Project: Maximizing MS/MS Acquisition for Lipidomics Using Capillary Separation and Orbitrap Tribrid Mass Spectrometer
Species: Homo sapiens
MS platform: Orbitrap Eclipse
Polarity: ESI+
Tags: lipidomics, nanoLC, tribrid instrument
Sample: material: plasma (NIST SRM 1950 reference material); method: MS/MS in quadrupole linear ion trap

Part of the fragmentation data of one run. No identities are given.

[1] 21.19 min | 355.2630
57.017 [100%]; 66.975 [6%]; 71.011 [8%]; 73.044 [47%]; 91.006 [40%]; 95.092 [7%]; 111.056 [7%]; 125.100 [6%]; 163.057 [7%]; 175.073 [7%]; 187.095 [95%]; 215.096 [7%]; 225.068 [12%]; 229.079 [25%]; 243.168 [37%]; 249.154 [9%]; 267.184 [6%]; 269.003 [14%]; 281.183 [9%]; 285.060 [71%]; 299.151 [67%]; 337.320 [6%]

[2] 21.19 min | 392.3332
57.024 [15%]; 58.008 [3%]; 71.055 [17%]; 72.020 [4%]; 99.018 [2%]; 148.973 [100%]; 149.964 [54%]; 166.899 [11%]; 167.968 [4%]; 314.308 [8%]

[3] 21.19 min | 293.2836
54.891 [7%]; 56.970 [18%]; 59.027 [11%]; 71.065 [12%]; 78.872 [8%]; 81.066 [10%]; 82.956 [14%]; 85.041 [9%]; 95.055 [15%]; 96.961 [12%]; 100.989 [72%]; 107.063 [6%]; 109.129 [8%]; 110.955 [9%]; 120.982 [7%]; 123.024 [100%]; 149.006 [57%]; 176.942 [7%]; 191.121 [8%]; 193.129 [9%]; 197.032 [12%]; 274.994 [9%]

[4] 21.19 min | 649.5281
184.026 [100%]; 185.119 [16%]; 467.009 [2%]

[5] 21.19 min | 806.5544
86.094 [7%]; 125.027 [2%]; 184.025 [100%]; 185.005 [22%]; 185.997 [13%]; 490.016 [3%]; 551.451 [4%]; 663.465 [6%]; 773.317 [2%]

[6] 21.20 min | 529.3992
104.099 [49%]; 105.040 [7%]; 184.111 [72%]; 185.100 [19%]; 345.055 [3%]; 347.351 [4%]; 369.264 [5%]; 389.267 [3%]; 401.259 [25%]; 418.160 [5%]; 457.280 [100%]; 474.385 [6%]; 512.355 [10%]; 512.715 [3%]; 513.415 [24%]

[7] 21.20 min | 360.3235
56.970 [69%]; 67.039 [33%]; 69.029 [39%]; 71.070 [27%]; 80.995 [36%]; 97.073 [36%]; 99.053 [25%]; 107.107 [31%]; 109.097 [65%]; 121.095 [36%]; 137.078 [26%]; 149.095 [31%]; 151.133 [23%]; 163.185 [29%]; 185.077 [42%]; 203.173 [28%]; 229.075 [33%]; 249.110 [57%]; 301.297 [31%]; 305.172 [100%]; 333.294 [24%]; 343.398 [36%]

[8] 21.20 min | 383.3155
54.975 [9%]; 56.943 [100%]; 66.993 [20%]; 68.993 [26%]; 71.087 [61%]; 81.055 [57%]; 83.059 [39%]; 95.110 [69%]; 97.058 [48%]; 109.105 [62%]; 111.147 [23%]; 123.054 [36%]; 133.041 [10%]; 137.158 [10%]; 149.108 [10%]; 161.062 [10%]; 197.065 [25%]; 213.065 [21%]; 257.032 [9%]; 267.015 [11%]; 327.140 [30%]; 365.240 [13%]

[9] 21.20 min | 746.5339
68.927 [3%]; 81.065 [2%]; 83.116 [3%]; 85.995 [7%]; 97.022 [4%]; 123.149 [3%]; 125.102 [2%]; 137.146 [3%]; 151.070 [3%]; 184.031 [100%]; 223.964 [2%]; 250.147 [4%]; 268.245 [12%]; 432.888 [3%]; 437.685 [2%]; 541.750 [3%]; 728.391 [4%]

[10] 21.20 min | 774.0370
85.081 [12%]; 183.974 [15%]; 301.070 [12%]; 310.362 [36%]; 354.993 [12%]; 382.849 [54%]; 397.714 [13%]; 424.797 [56%]; 439.684 [22%]; 466.815 [61%]; 481.803 [31%]; 490.957 [22%]; 508.965 [100%]; 512.877 [50%]; 524.993 [23%]; 535.974 [13%]; 540.863 [58%]; 550.883 [13%]; 576.924 [34%]; 590.023 [16%]; 604.009 [31%]; 714.035 [37%]

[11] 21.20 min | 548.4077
80.986 [2%]; 83.081 [2%]; 95.118 [3%]; 97.017 [2%]; 119.090 [3%]; 142.094 [4%]; 147.090 [2%]; 154.954 [5%]; 184.077 [5%]; 198.053 [2%]; 249.096 [3%]; 328.383 [2%]; 376.451 [100%]; 377.017 [3%]; 394.420 [68%]; 474.316 [10%]; 492.227 [2%]; 530.491 [43%]

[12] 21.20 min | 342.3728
55.039 [7%]; 56.962 [100%]; 57.965 [9%]; 68.982 [9%]; 71.047 [37%]; 73.014 [9%]; 81.053 [9%]; 85.083 [32%]; 91.034 [11%]; 95.090 [9%]; 97.043 [8%]; 99.047 [28%]; 99.970 [6%]; 109.039 [9%]; 111.103 [7%]; 123.057 [7%]; 161.984 [8%]; 173.077 [7%]; 186.037 [7%]; 285.968 [16%]; 286.340 [12%]; 324.283 [12%]

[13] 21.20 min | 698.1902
73.000 [10%]; 91.045 [9%]; 119.133 [46%]; 120.118 [25%]; 121.099 [10%]; 133.023 [8%]; 148.977 [30%]; 167.010 [24%]; 221.028 [69%]; 225.051 [98%]; 227.054 [16%]; 239.060 [100%]; 281.066 [13%]; 295.194 [73%]; 299.097 [58%]; 313.215 [16%]; 355.124 [9%]; 369.096 [55%]; 569.223 [7%]; 625.277 [10%]; 634.018 [7%]; 681.505 [20%]

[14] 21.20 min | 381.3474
55.025 [12%]; 56.898 [13%]; 67.074 [14%]; 69.009 [23%]; 71.034 [7%]; 81.046 [21%]; 83.072 [27%]; 85.067 [10%]; 85.969 [100%]; 93.048 [5%]; 95.045 [29%]; 111.066 [13%]; 121.092 [13%]; 123.114 [8%]; 125.080 [3%]; 135.050 [11%]; 149.124 [7%]; 163.073 [5%]; 165.078 [4%]; 247.245 [8%]; 265.325 [17%]; 363.284 [4%]

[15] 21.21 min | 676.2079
184.033 [32%]; 230.111 [29%]; 231.210 [36%]; 371.867 [12%]; 384.747 [91%]; 398.821 [17%]; 399.877 [17%]; 400.336 [11%]; 400.821 [14%]; 426.848 [94%]; 441.181 [9%]; 441.789 [24%]; 442.878 [8%]; 468.927 [84%]; 483.879 [36%]; 510.965 [87%]; 525.010 [8%]; 525.920 [67%]; 552.975 [100%]; 584.730 [6%]; 585.173 [6%]; 659.418 [7%]

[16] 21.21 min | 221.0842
55.007 [2%]; 57.029 [5%]; 69.026 [4%]; 73.000 [22%]; 75.063 [9%]; 81.086 [2%]; 83.036 [3%]; 91.115 [19%]; 92.053 [3%]; 93.011 [13%]; 95.062 [3%]; 107.072 [4%]; 109.142 [3%]; 111.093 [3%]; 135.158 [3%]; 138.997 [2%]; 145.174 [2%]; 149.052 [100%]; 177.125 [9%]; 181.101 [4%]; 205.077 [3%]; 209.036 [8%]

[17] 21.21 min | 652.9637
119.107 [47%]; 120.052 [34%]; 400.927 [12%]; 426.706 [12%]; 427.759 [43%]; 442.668 [12%]; 443.176 [21%]; 443.869 [16%]; 469.690 [62%]; 484.945 [22%]; 485.575 [13%]; 511.976 [45%]; 512.451 [15%]; 525.308 [23%]; 526.895 [18%]; 527.252 [12%]; 554.014 [100%]; 581.279 [69%]; 581.698 [11%]; 585.901 [21%]; 637.131 [22%]; 637.534 [25%]

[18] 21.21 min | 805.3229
81.019 [2%]; 83.094 [3%]; 95.114 [9%]; 97.053 [2%]; 109.053 [7%]; 128.109 [2%]; 183.191 [12%]; 184.065 [10%]; 185.136 [3%]; 267.269 [35%]; 292.197 [5%]; 310.345 [100%]; 328.163 [5%]

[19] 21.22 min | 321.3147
56.950 [100%]; 58.013 [24%]; 66.963 [20%]; 68.991 [36%]; 71.098 [52%]; 80.983 [88%]; 82.034 [31%]; 83.074 [22%]; 83.976 [13%]; 85.075 [78%]; 85.950 [27%]; 95.072 [48%]; 96.121 [24%]; 97.055 [25%]; 98.062 [15%]; 107.006 [17%]; 109.001 [24%]; 114.052 [17%]; 121.113 [20%]; 123.064 [25%]; 141.060 [24%]; 304.280 [46%]

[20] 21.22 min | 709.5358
102.000 [3%]; 123.112 [11%]; 283.222 [9%]; 339.958 [6%]; 340.333 [100%]; 366.341 [4%]; 677.405 [2%]

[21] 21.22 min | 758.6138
125.040 [2%]; 184.060 [90%]; 265.167 [4%]; 380.878 [4%]; 381.317 [100%]; 603.612 [15%]; 663.571 [4%]

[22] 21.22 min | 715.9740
356.695 [22%]; 357.067 [15%]; 384.742 [89%]; 399.663 [30%]; 400.708 [21%]; 426.741 [92%]; 441.933 [26%]; 467.845 [12%]; 468.932 [73%]; 472.917 [13%]; 483.878 [25%]; 510.909 [100%]; 514.807 [30%]; 515.981 [13%]; 521.823 [13%]; 542.613 [14%]; 542.947 [22%]; 563.885 [20%]; 578.955 [62%]; 591.847 [17%]; 592.176 [14%]; 605.971 [47%]

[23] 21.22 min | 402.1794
91.087 [15%]; 99.098 [100%]; 100.068 [38%]; 148.984 [24%]; 167.021 [19%]; 171.095 [18%]; 185.059 [14%]; 220.971 [29%]; 222.069 [44%]; 225.030 [71%]; 226.008 [81%]; 227.021 [17%]; 228.100 [14%]; 239.006 [34%]; 240.074 [61%]; 291.017 [13%]; 294.936 [13%]; 296.134 [69%]; 300.093 [28%]; 314.038 [22%]; 347.173 [43%]; 385.207 [19%]

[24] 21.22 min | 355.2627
56.988 [100%]; 58.010 [20%]; 72.965 [24%]; 73.990 [12%]; 91.073 [33%]; 91.925 [8%]; 111.097 [7%]; 123.077 [9%]; 177.089 [8%]; 187.047 [61%]; 188.052 [66%]; 202.071 [7%]; 216.103 [9%]; 226.217 [12%]; 229.167 [13%]; 230.087 [21%]; 243.032 [9%]; 244.142 [23%]; 282.166 [8%]; 284.974 [20%]; 286.007 [45%]; 300.143 [67%]

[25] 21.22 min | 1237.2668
93.122 [3%]; 98.063 [6%]; 112.138 [7%]; 126.096 [15%]; 140.034 [18%]; 150.872 [2%]; 154.128 [8%]; 168.123 [9%]; 182.170 [6%]; 195.905 [3%]; 221.259 [3%]; 237.849 [7%]; 238.221 [100%]; 255.238 [18%]; 281.013 [7%]; 299.103 [4%]; 637.653 [3%]; 707.781 [3%]; 716.268 [2%]; 733.249 [3%]; 759.363 [10%]; 834.929 [2%]

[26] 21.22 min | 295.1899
54.967 [9%]; 56.971 [29%]; 66.943 [4%]; 69.100 [21%]; 70.986 [10%]; 72.974 [22%]; 81.036 [15%]; 85.071 [6%]; 91.027 [23%]; 95.077 [15%]; 97.074 [17%]; 109.083 [12%]; 111.150 [10%]; 123.044 [7%]; 137.136 [5%]; 151.194 [3%]; 179.166 [3%]; 193.143 [3%]; 221.094 [4%]; 225.051 [100%]; 226.992 [19%]; 277.196 [6%]

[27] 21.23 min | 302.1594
56.986 [4%]; 58.000 [3%]; 69.035 [3%]; 70.938 [3%]; 81.038 [4%]; 84.984 [3%]; 95.004 [7%]; 98.998 [100%]; 102.050 [14%]; 105.125 [3%]; 109.124 [4%]; 123.126 [7%]; 130.964 [3%]; 141.061 [10%]; 162.127 [6%]; 162.990 [8%]; 202.132 [4%]; 213.027 [11%]; 243.131 [3%]; 255.994 [2%]; 267.166 [7%]; 283.914 [4%]

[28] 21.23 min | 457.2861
289.188 [2%]; 335.097 [2%]; 345.177 [24%]; 345.712 [2%]; 401.229 [100%]

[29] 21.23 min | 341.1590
56.962 [32%]; 69.006 [17%]; 71.057 [22%]; 73.012 [87%]; 81.082 [12%]; 82.982 [9%]; 85.115 [16%]; 91.029 [91%]; 95.107 [16%]; 97.096 [6%]; 99.027 [100%]; 109.115 [8%]; 123.103 [8%]; 161.064 [10%]; 176.980 [6%]; 187.085 [7%]; 215.152 [10%]; 229.082 [9%]; 284.230 [11%]; 285.313 [15%]; 323.232 [15%]; 325.009 [33%]

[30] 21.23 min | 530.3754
104.075 [74%]; 105.115 [21%]; 184.036 [100%]; 185.042 [23%]; 355.170 [4%]; 369.432 [4%]; 401.266 [8%]; 417.154 [3%]; 418.312 [5%]; 457.419 [42%]; 474.259 [8%]; 512.411 [16%]; 512.800 [2%]; 513.344 [12%]

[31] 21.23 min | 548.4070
83.087 [4%]; 95.001 [5%]; 97.097 [6%]; 113.105 [5%]; 123.075 [14%]; 133.059 [5%]; 137.069 [7%]; 164.996 [5%]; 184.177 [5%]; 213.771 [4%]; 265.232 [7%]; 376.409 [16%]; 377.304 [100%]; 395.410 [67%]; 395.827 [9%]; 437.176 [17%]; 451.449 [6%]; 475.387 [16%]; 475.741 [6%]; 493.220 [31%]; 513.452 [8%]; 531.354 [62%]

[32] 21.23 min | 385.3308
56.960 [8%]; 71.059 [7%]; 73.057 [17%]; 81.059 [7%]; 87.053 [19%]; 91.088 [14%]; 99.011 [21%]; 111.106 [5%]; 115.049 [24%]; 123.066 [5%]; 149.005 [22%]; 159.098 [4%]; 167.033 [19%]; 213.145 [5%]; 221.090 [39%]; 225.057 [100%]; 227.015 [18%]; 239.094 [50%]; 295.118 [16%]; 298.981 [29%]; 313.210 [6%]; 367.314 [18%]

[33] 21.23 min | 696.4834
111.122 [4%]; 119.113 [100%]; 120.095 [27%]; 129.072 [4%]; 133.113 [20%]; 134.020 [5%]; 135.061 [3%]; 680.468 [6%]

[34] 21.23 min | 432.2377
56.975 [3%]; 68.898 [7%]; 71.034 [2%]; 97.135 [2%]; 99.039 [3%]; 107.044 [3%]; 111.098 [4%]; 119.095 [100%]; 129.050 [4%]; 133.106 [3%]; 135.116 [41%]; 146.951 [3%]; 159.022 [3%]; 165.099 [12%]; 166.059 [8%]; 167.038 [5%]; 167.930 [2%]; 281.072 [3%]; 355.337 [3%]; 362.017 [3%]; 414.206 [2%]

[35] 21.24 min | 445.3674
56.963 [17%]; 69.015 [14%]; 73.033 [20%]; 81.052 [14%]; 82.997 [12%]; 91.066 [18%]; 97.043 [13%]; 99.129 [100%]; 111.084 [13%]; 139.074 [32%]; 140.139 [12%]; 149.063 [18%]; 165.044 [14%]; 203.121 [30%]; 204.092 [26%]; 205.096 [17%]; 342.061 [20%]; 359.059 [20%]; 360.001 [71%]; 386.325 [15%]; 411.323 [16%]; 418.477 [21%]

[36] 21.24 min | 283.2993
54.928 [12%]; 56.979 [3%]; 69.103 [4%]; 83.031 [3%]; 97.118 [2%]; 142.089 [100%]

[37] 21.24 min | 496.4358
81.100 [2%]; 86.081 [6%]; 102.085 [3%]; 104.123 [71%]; 105.105 [20%]; 111.050 [2%]; 123.041 [13%]; 124.079 [5%]; 184.037 [100%]; 185.014 [28%]; 283.210 [8%]; 284.305 [9%]; 301.324 [3%]; 340.361 [35%]; 341.351 [73%]; 385.278 [5%]; 441.155 [4%]; 479.386 [24%]

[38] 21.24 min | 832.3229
73.043 [3%]; 184.039 [100%]; 221.093 [5%]; 222.140 [2%]; 225.031 [3%]; 239.076 [6%]; 281.016 [2%]; 284.997 [5%]; 294.301 [5%]; 299.064 [17%]; 344.859 [2%]; 355.092 [28%]; 358.934 [5%]; 415.011 [4%]; 489.930 [4%]; 490.308 [2%]; 533.968 [2%]; 534.404 [3%]; 687.599 [2%]; 772.507 [2%]

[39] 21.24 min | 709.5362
81.030 [3%]; 119.149 [12%]; 123.147 [16%]; 184.037 [11%]; 283.221 [12%]; 340.308 [92%]; 341.299 [100%]; 341.728 [8%]; 367.243 [3%]; 368.119 [5%]; 444.940 [3%]; 521.581 [4%]; 525.136 [10%]; 525.606 [3%]; 535.268 [6%]; 581.269 [11%]; 591.321 [7%]; 637.410 [21%]; 647.422 [11%]; 651.594 [4%]; 657.396 [3%]; 675.428 [4%]

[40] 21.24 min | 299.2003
56.979 [100%]; 68.986 [11%]; 71.032 [10%]; 81.072 [9%]; 95.100 [15%]; 97.054 [10%]; 107.071 [10%]; 121.104 [12%]; 123.074 [7%]; 130.960 [9%]; 135.167 [10%]; 159.135 [8%]; 169.064 [8%]; 187.083 [85%]; 211.076 [13%]; 215.185 [13%]; 225.108 [11%]; 229.070 [25%]; 243.204 [25%]; 253.157 [8%]; 281.092 [39%]; 282.987 [12%]

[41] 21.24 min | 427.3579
56.980 [9%]; 71.075 [15%]; 81.094 [4%]; 97.112 [3%]; 121.117 [12%]; 139.152 [31%]; 149.106 [4%]; 157.133 [3%]; 167.078 [2%]; 185.116 [29%]; 203.124 [100%]; 203.830 [2%]

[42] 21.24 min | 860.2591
81.028 [12%]; 83.030 [7%]; 85.921 [5%]; 95.049 [25%]; 142.112 [3%]; 168.881 [19%]; 183.989 [21%]; 239.218 [100%]; 264.062 [7%]; 280.143 [7%]; 282.188 [42%]; 298.341 [13%]; 491.160 [4%]; 503.709 [5%]; 592.684 [7%]; 655.673 [4%]; 689.455 [4%]; 716.463 [4%]; 726.266 [6%]; 768.390 [4%]; 775.596 [5%]; 824.072 [7%]

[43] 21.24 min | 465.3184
56.964 [25%]; 68.983 [25%]; 71.017 [26%]; 73.079 [25%]; 74.103 [53%]; 83.094 [41%]; 95.047 [28%]; 97.030 [30%]; 109.093 [37%]; 111.148 [39%]; 149.047 [39%]; 165.035 [24%]; 329.265 [29%]; 343.884 [29%]; 359.992 [30%]; 361.090 [37%]; 361.947 [100%]; 383.257 [37%]; 405.258 [57%]; 409.202 [72%]; 432.100 [50%]; 447.360 [81%]

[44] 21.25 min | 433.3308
56.947 [59%]; 57.994 [15%]; 71.048 [90%]; 72.038 [24%]; 81.099 [28%]; 85.082 [66%]; 86.013 [14%]; 99.012 [12%]; 101.985 [21%]; 119.056 [43%]; 120.013 [25%]; 142.987 [20%]; 148.971 [100%]; 150.024 [34%]; 167.074 [23%]; 168.092 [14%]; 183.936 [12%]; 193.066 [30%]; 202.039 [60%]; 285.116 [17%]; 334.872 [12%]; 380.363 [15%]

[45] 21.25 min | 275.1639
54.926 [11%]; 56.959 [23%]; 81.022 [13%]; 83.006 [11%]; 94.985 [19%]; 105.006 [100%]; 109.120 [14%]; 111.059 [21%]; 120.904 [15%]; 123.056 [46%]; 147.046 [10%]; 149.060 [11%]; 151.051 [11%]; 160.986 [10%]; 163.040 [12%]; 165.052 [11%]; 173.082 [12%]; 175.136 [14%]; 197.074 [59%]; 201.152 [20%]; 229.134 [10%]; 257.232 [48%]

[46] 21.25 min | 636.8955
356.705 [17%]; 385.074 [10%]; 386.853 [25%]; 400.704 [47%]; 401.204 [14%]; 412.748 [17%]; 428.989 [17%]; 442.651 [23%]; 469.871 [9%]; 470.766 [57%]; 484.759 [41%]; 485.766 [14%]; 488.865 [9%]; 498.736 [17%]; 511.759 [18%]; 513.013 [66%]; 525.215 [28%]; 527.901 [16%]; 538.666 [11%]; 539.059 [10%]; 554.973 [45%]; 581.278 [100%]

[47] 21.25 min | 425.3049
56.956 [61%]; 69.010 [31%]; 71.061 [22%]; 81.059 [14%]; 83.016 [14%]; 85.072 [41%]; 95.032 [35%]; 97.073 [13%]; 99.010 [27%]; 100.000 [16%]; 108.973 [35%]; 123.124 [27%]; 137.142 [15%]; 151.027 [12%]; 154.956 [12%]; 201.093 [13%]; 203.012 [29%]; 245.204 [13%]; 313.059 [17%]; 341.222 [13%]; 369.205 [100%]; 407.391 [21%]

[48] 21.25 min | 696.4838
72.999 [4%]; 91.041 [4%]; 111.025 [5%]; 119.078 [100%]; 120.112 [47%]; 121.015 [7%]; 129.103 [4%]; 133.082 [18%]; 134.000 [9%]; 135.116 [5%]; 149.008 [9%]; 166.968 [10%]; 221.054 [21%]; 225.063 [31%]; 226.964 [5%]; 239.017 [43%]; 281.017 [4%]; 295.070 [19%]; 299.058 [27%]; 313.097 [7%]; 369.059 [18%]; 681.581 [9%]

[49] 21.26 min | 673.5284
86.121 [4%]; 184.112 [100%]; 185.048 [13%]

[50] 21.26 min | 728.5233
184.090 [100%]; 185.041 [12%]; 546.351 [4%]; 671.358 [2%]

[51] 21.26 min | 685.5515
81.114 [2%]; 95.059 [4%]; 98.989 [3%]; 109.120 [3%]; 154.993 [2%]; 184.186 [27%]; 225.094 [4%]; 225.897 [2%]; 239.101 [2%]; 251.221 [2%]; 354.930 [3%]; 355.351 [2%]; 356.068 [4%]; 359.064 [3%]; 359.905 [5%]; 429.026 [2%]; 430.084 [3%]; 505.482 [3%]; 570.669 [100%]

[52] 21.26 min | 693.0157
184.062 [9%]; 230.168 [26%]; 354.730 [12%]; 382.841 [38%]; 396.656 [13%]; 424.961 [35%]; 438.930 [21%]; 440.767 [10%]; 466.710 [29%]; 467.046 [20%]; 467.923 [20%]; 481.894 [25%]; 508.755 [30%]; 509.092 [42%]; 510.065 [13%]; 523.698 [30%]; 524.018 [21%]; 525.100 [11%]; 550.999 [100%]; 582.959 [26%]; 632.979 [21%]; 676.184 [39%]

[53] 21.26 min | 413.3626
56.917 [12%]; 69.001 [7%]; 71.060 [17%]; 83.005 [18%]; 85.077 [14%]; 94.984 [8%]; 97.043 [15%]; 101.018 [5%]; 111.072 [18%]; 123.154 [6%]; 125.040 [21%]; 128.948 [5%]; 134.997 [6%]; 156.970 [9%]; 170.886 [14%]; 171.194 [6%]; 175.027 [6%]; 189.001 [34%]; 203.027 [5%]; 301.214 [100%]; 357.252 [6%]; 395.284 [4%]

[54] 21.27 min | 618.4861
86.067 [5%]; 103.996 [100%]; 184.042 [12%]; 618.479 [63%]

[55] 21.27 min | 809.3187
114.112 [5%]; 123.083 [6%]; 142.010 [14%]; 184.090 [100%]; 185.058 [27%]; 210.157 [6%]; 259.017 [5%]; 368.228 [6%]; 381.392 [5%]; 382.932 [6%]; 441.279 [5%]; 461.864 [5%]; 487.575 [5%]; 519.738 [12%]; 550.275 [5%]; 570.488 [5%]; 626.641 [8%]; 724.647 [6%]; 737.410 [6%]; 761.136 [6%]; 767.223 [11%]; 809.314 [22%]

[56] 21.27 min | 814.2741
109.021 [10%]; 123.124 [9%]; 127.037 [9%]; 184.174 [100%]; 185.096 [8%]; 313.130 [6%]; 335.057 [5%]; 443.443 [6%]; 461.817 [8%]; 523.278 [6%]; 569.784 [10%]; 570.297 [7%]; 599.074 [9%]; 607.330 [8%]; 628.028 [72%]; 666.671 [6%]; 698.472 [6%]; 712.071 [9%]; 729.010 [7%]; 755.519 [15%]; 770.716 [6%]; 778.557 [5%]

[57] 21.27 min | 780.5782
86.071 [10%]; 111.069 [3%]; 119.103 [16%]; 133.147 [5%]; 147.019 [7%]; 183.778 [3%]; 184.128 [100%]; 185.020 [3%]; 187.050 [2%]; 222.071 [5%]; 321.134 [2%]; 341.367 [3%]; 357.894 [2%]; 465.412 [3%]; 522.327 [3%]; 575.612 [4%]; 580.162 [3%]; 597.491 [19%]; 679.549 [3%]; 695.529 [3%]; 721.453 [4%]

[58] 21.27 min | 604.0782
61.986 [6%]; 70.974 [5%]; 83.082 [72%]; 126.090 [100%]; 268.073 [5%]; 400.402 [5%]; 400.792 [6%]; 412.503 [5%]; 412.908 [7%]; 413.689 [17%]; 427.832 [16%]; 428.962 [11%]; 455.975 [11%]; 470.863 [5%]; 471.666 [6%]; 490.184 [42%]; 497.890 [7%]; 512.770 [8%]; 519.906 [13%]; 533.967 [13%]; 539.804 [6%]; 586.312 [5%]

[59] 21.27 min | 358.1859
56.937 [16%]; 69.088 [3%]; 71.105 [6%]; 72.951 [3%]; 81.045 [6%]; 83.058 [3%]; 85.115 [3%]; 90.976 [5%]; 95.016 [6%]; 99.064 [84%]; 100.073 [25%]; 106.941 [3%]; 121.153 [4%]; 123.036 [4%]; 135.030 [3%]; 151.178 [3%]; 177.068 [4%]; 225.112 [3%]; 238.049 [3%]; 270.136 [10%]; 303.185 [100%]; 341.181 [9%]

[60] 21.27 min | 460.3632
56.930 [9%]; 80.952 [12%]; 95.096 [9%]; 109.058 [8%]; 149.006 [19%]; 151.177 [9%]; 159.026 [82%]; 160.104 [36%]; 166.960 [9%]; 168.027 [7%]; 221.127 [9%]; 223.055 [8%]; 224.902 [9%]; 226.960 [18%]; 238.957 [10%]; 241.027 [13%]; 247.071 [8%]; 340.387 [32%]; 383.425 [14%]; 384.367 [100%]; 405.265 [45%]; 443.372 [9%]

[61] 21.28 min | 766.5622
86.111 [9%]; 88.078 [70%]; 119.121 [28%]; 165.138 [5%]; 166.944 [4%]; 176.947 [4%]; 184.021 [100%]; 290.775 [4%]; 387.225 [4%]; 436.966 [5%]; 451.329 [4%]; 489.918 [4%]; 511.560 [4%]; 580.290 [4%]; 583.846 [4%]; 585.478 [5%]; 586.369 [6%]; 626.103 [6%]; 628.382 [6%]; 695.667 [6%]; 713.550 [9%]; 748.530 [7%]

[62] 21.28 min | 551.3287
149.021 [4%]; 166.938 [2%]; 221.127 [10%]; 222.078 [8%]; 224.954 [6%]; 226.018 [5%]; 239.077 [15%]; 240.127 [10%]; 295.139 [4%]; 296.111 [6%]; 299.058 [6%]; 300.026 [5%]; 327.159 [4%]; 369.108 [3%]; 369.988 [4%]; 370.307 [3%]; 383.138 [27%]; 438.747 [2%]; 439.229 [100%]; 492.352 [7%]; 495.298 [35%]

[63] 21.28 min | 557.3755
99.069 [100%]; 125.032 [2%]; 445.378 [5%]; 501.231 [11%]; 539.445 [3%]
